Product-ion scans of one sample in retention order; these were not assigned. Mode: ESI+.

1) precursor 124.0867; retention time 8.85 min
m/e  Abund
123.089  11
124.037  19
124.088  100
124.119  12
124.161  4

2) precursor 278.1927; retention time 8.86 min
m/e  Abund
90.979  32
105.066  37
117.958  29
137.096  36
149.020  67
153.073  37
169.120  17
179.079  43
191.082  38
218.164  34
233.136  39
241.149  23
250.131  23
278.194  100

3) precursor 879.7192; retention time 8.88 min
m/e  Abund
115.076  12
226.951  15
258.161  13
259.171  14
262.852  12
291.215  13
301.095  15
307.185  12
337.186  13
344.770  15
366.850  13
375.220  14
407.235  14
429.388  14
451.354  100
452.357  23
455.371  12
469.369  34
470.368  27
527.187  13
527.361  14
561.749  17
606.784  14
611.882  12
656.378  14
690.036  14
727.025  13
879.732  26

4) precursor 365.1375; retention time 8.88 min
m/e  Abund
101.058  11
107.969  20
113.853  9
119.972  18
164.943  29
184.893  25
213.161  24
226.948  39
228.875  19
240.893  24
247.882  19
296.874  20
304.127  22
307.078  25
318.908  3
320.212  10
320.867  23
326.885  14
331.346  27
347.281  16
347.325  19
349.306  21
363.317  17
365.134  100

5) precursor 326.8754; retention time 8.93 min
m/e  Abund
90.978  100
153.088  42
158.965  41
166.117  31
175.150  41
184.890  35
210.880  12
227.869  5
233.910  28
258.919  23
261.902  10
266.864  25
267.059  27
271.164  50
272.886  33
279.898  31
280.934  40
293.176  40
308.267  31
325.198  48
325.230  33

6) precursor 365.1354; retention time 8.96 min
m/e  Abund
90.977  26
91.070  23
112.125  32
117.883  4
158.963  29
184.890  20
186.111  4
189.240  41
206.892  19
226.763  15
226.951  69
227.965  28
229.877  21
231.127  5
249.142  29
267.085  41
320.853  18
343.045  15
346.307  26
347.218  23
347.277  21
363.208  19
365.133  100

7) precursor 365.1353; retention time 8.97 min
m/e  Abund
96.919  23
158.967  17
159.964  14
184.890  18
196.868  17
202.900  24
226.949  20
252.872  15
267.123  26
267.175  23
295.092  12
297.216  23
298.874  21
303.123  17
307.876  24
320.869  25
347.318  24
363.158  20
363.185  21
365.136  100

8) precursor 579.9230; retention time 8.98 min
m/e  Abund
80.949  67
87.052  65
90.979  68
99.081  74
102.096  60
116.113  71
117.091  59
123.082  67
145.095  57
149.129  71
161.110  55
173.155  100
184.911  58
190.909  69
198.098  56
214.157  81
233.123  70
290.266  58
313.190  70
347.288  54
494.823  57
509.326  71
509.824  62
542.487  54
577.459  60
577.510  68
577.940  55
579.925  62

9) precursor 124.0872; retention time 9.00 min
m/e  Abund
83.061  13
124.087  100

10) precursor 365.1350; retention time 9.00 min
m/e  Abund
90.975  56
93.067  40
158.957  45
184.888  40
185.036  38
185.230  46
191.041  5
196.871  36
212.215  35
227.958  43
242.850  38
243.104  46
254.875  66
260.126  12
295.676  51
309.126  45
319.281  33
322.090  29
335.713  41
345.305  35
349.310  30
365.134  100

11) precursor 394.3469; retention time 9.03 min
m/e  Abund
89.059  39
90.974  28
109.100  34
112.087  29
120.989  39
149.020  25
158.963  45
180.096  38
208.907  8
215.139  26
226.951  58
228.872  20
256.968  27
283.094  19
283.157  9
297.028  13
298.888  17
324.252  20
331.180  25
331.831  15
346.785  29
347.320  31
355.258  19
375.321  21
377.310  34
394.348  100

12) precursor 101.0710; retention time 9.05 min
m/e  Abund
77.664  28
101.072  100

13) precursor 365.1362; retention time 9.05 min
m/e  Abund
80.948  19
148.984  44
160.926  16
160.964  23
184.882  18
226.951  16
228.965  23
247.888  20
252.872  16
283.181  12
296.867  17
302.089  12
303.269  18
319.289  25
357.201  19
363.303  12
365.136  100

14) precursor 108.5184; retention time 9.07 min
m/e  Abund
108.521  100

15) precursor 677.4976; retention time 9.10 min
m/e  Abund
115.111  100
117.092  53
160.153  25
173.155  58
175.131  25
192.169  24
199.098  22
199.129  22
203.166  22
231.207  25
233.178  40
272.208  28
284.816  22
307.744  26
321.249  23
337.260  23
389.301  24
395.286  23
405.318  23
423.813  24
431.347  21
439.207  31
502.878  23
548.668  23
607.391  39
663.445  44
675.460  28
675.855  28

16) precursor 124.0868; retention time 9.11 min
m/e  Abund
123.966  13
124.037  14
124.087  100
124.132  3

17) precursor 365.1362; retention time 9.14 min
m/e  Abund
80.948  25
82.952  36
85.097  26
102.931  3
151.095  19
158.973  31
196.869  23
226.948  29
228.121  8
229.739  8
252.880  19
278.822  10
284.289  14
284.856  20
296.857  9
315.121  23
320.199  22
320.288  20
323.208  15
347.307  16
348.186  17
365.137  100

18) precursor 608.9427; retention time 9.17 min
m/e  Abund
85.904  35
115.077  58
115.109  60
117.091  100
151.075  31
166.125  37
173.153  93
175.133  61
176.130  30
188.901  37
200.954  31
206.146  51
214.160  36
217.179  33
221.131  34
227.164  38
233.172  33
243.166  36
281.181  35
298.744  34
301.723  34
311.189  31
337.895  30
359.263  31
360.259  35
404.881  30
606.463  32
606.545  34

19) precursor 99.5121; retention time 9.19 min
m/e  Abund
79.997  51
97.010  48
97.515  39
99.513  100

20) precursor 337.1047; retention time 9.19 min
m/e  Abund
139.115  27
151.093  38
173.109  30
182.968  36
236.287  21
252.877  21
283.214  30
292.210  20
300.802  26
319.285  20
337.105  100

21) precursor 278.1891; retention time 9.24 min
m/e  Abund
82.945  14
90.975  39
105.072  43
107.965  24
117.070  52
141.072  32
141.091  53
149.023  100
150.024  48
167.084  43
178.077  41
179.079  48
191.077  28
229.197  45
238.876  31
242.856  46
261.880  33

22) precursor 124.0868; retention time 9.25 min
m/e  Abund
123.093  10
123.964  7
124.035  9
124.087  100

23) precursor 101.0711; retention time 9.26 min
m/e  Abund
82.936  73
91.654  11
101.069  100

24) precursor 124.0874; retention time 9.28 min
m/e  Abund
123.091  9
123.964  13
124.038  12
124.088  100

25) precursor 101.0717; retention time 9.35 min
m/e  Abund
82.934  4
98.006  25
101.074  100

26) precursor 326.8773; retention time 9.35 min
m/e  Abund
90.978  100
98.961  36
158.964  92
184.892  26
233.901  34
238.889  42
238.913  44
245.884  31
249.779  5
253.212  27
261.896  36
282.272  38
282.816  24
325.327  29

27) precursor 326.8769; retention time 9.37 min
m/e  Abund
90.977  100
153.093  23
158.964  45
162.907  27
189.051  30
190.901  22
200.948  25
220.883  26
233.907  24
234.092  25
240.884  20
252.005  12
253.912  11
261.892  37
279.912  18
282.876  15

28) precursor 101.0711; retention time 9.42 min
m/e  Abund
97.540  3
101.071  100

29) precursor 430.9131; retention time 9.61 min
m/e  Abund
90.011  22
158.964  51
159.969  29
165.042  26
184.890  31
216.918  23
224.964  21
226.951  100
227.203  23
243.938  27
260.886  24
281.100  22
294.945  22
295.088  19
346.788  10
359.877  23
362.931  24
410.423  29
415.339  26
429.277  21
429.326  59

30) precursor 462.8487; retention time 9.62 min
m/e  Abund
83.023  44
90.977  37
128.079  29
132.989  26
148.106  13
158.968  46
184.890  22
200.953  16
211.036  37
226.952  100
252.881  42
277.059  28
283.699  15
283.733  13
300.946  38
311.841  21
312.849  53
324.782  35
334.094  23
335.120  12
347.788  28
350.850  18
387.115  26
388.129  62
447.397  21

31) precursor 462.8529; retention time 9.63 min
m/e  Abund
90.975  28
117.060  41
125.026  40
126.826  49
127.149  30
144.995  38
158.964  69
184.890  32
206.903  29
207.218  49
224.946  30
226.955  100
265.191  35
277.834  35
293.864  42
294.942  25
295.085  36
296.881  32
297.823  25
322.836  23
359.127  34
387.127  31
395.013  30
409.352  35
419.209  38
419.779  25
447.355  30
460.403  30

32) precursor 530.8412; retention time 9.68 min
m/e  Abund
90.979  42
132.982  37
158.964  30
176.978  39
184.882  33
185.984  40
190.906  43
192.897  28
195.063  37
226.900  37
226.953  100
227.956  37
252.880  33
253.162  30
284.832  38
285.809  32
296.874  42
315.284  37
324.958  40
327.043  50
339.069  29
358.898  29
396.880  33
404.740  48
415.769  32
418.790  32
418.859  35
508.833  55

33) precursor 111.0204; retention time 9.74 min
m/e  Abund
75.484  8
88.002  100
100.509  65
108.519  94
108.548  23

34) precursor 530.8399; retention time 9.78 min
m/e  Abund
90.976  17
120.987  18
158.127  12
158.963  41
171.135  13
177.089  19
205.106  16
226.953  100
227.035  4
227.960  10
239.141  15
242.850  11
282.840  7
283.261  19
317.923  8
352.793  5
362.924  19
364.934  13
365.842  10
366.337  6
404.905  11
418.867  11
447.305  17
457.810  8
460.754  11
508.309  15
524.963  6
529.304  9

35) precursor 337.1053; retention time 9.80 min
m/e  Abund
94.888  3
135.120  28
140.148  32
151.095  22
158.975  27
185.886  6
200.962  27
223.250  29
226.954  17
228.145  7
252.877  15
289.965  15
319.303  20
321.189  16
337.106  100

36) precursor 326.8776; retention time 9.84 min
m/e  Abund
82.941  24
90.976  100
90.990  46
158.961  68
159.967  58
189.051  60
208.904  52
230.148  40
255.921  45
261.894  53
281.904  44
294.761  5
309.157  45
310.287  37
325.262  44
325.294  55

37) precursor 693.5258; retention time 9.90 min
m/e  Abund
88.054  67
99.081  54
115.115  54
159.003  52
173.149  84
175.129  48
212.186  48
214.161  60
233.171  74
243.172  54
267.933  49
284.818  47
289.244  61
301.219  100
309.241  57
314.126  49
324.255  47
456.861  46
488.780  46
488.873  85
511.414  59
556.760  74
562.682  51
658.488  48
659.483  47
687.985  52
691.749  58
693.531  81

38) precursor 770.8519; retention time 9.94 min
m/e  Abund
158.963  21
191.014  18
193.019  17
200.821  21
205.100  17
226.953  100
242.900  22
286.839  21
308.892  26
328.901  26
362.926  19
393.774  19
420.882  23
430.911  44
440.099  19
442.011  16
446.889  17
459.726  19
498.901  15
500.825  15
562.726  21
566.887  27
599.910  19
613.807  23
625.774  18
630.846  18
683.712  20
767.551  15

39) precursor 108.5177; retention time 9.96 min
m/e  Abund
87.004  6
89.001  27
89.939  19
89.962  24
98.012  100
100.014  28
106.016  21

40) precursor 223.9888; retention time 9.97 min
m/e  Abund
101.949  16
115.959  19
115.983  23
137.968  20
138.974  31
140.994  29
150.980  25
155.191  17
155.971  28
156.985  56
159.962  20
161.971  54
166.096  23
175.972  25
177.945  16
182.978  21
184.868  18
184.991  26
199.921  24
200.109  35
200.972  100
201.977  25
202.995  32
204.912  22
219.965  32

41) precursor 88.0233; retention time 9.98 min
m/e  Abund
79.020  86
88.020  100

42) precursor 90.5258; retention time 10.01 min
m/e  Abund
79.017  59
85.935  24
87.001  48
88.023  100
88.069  7

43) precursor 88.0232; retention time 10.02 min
m/e  Abund
76.001  8
77.997  76
78.999  54
79.019  100
86.022  86
88.023  86

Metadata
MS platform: maXis
Study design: Skin swabs from healthy volunteers were collected weekly over 9 weeks while beauty product use was stopped, then a set of common products was applied, then normal routines resumed. The study asks how personal care products change skin chemistry and how long their ingredients persist.
Run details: run type: blank; method: C18 positive ESI, maXis Q-TOF
Study: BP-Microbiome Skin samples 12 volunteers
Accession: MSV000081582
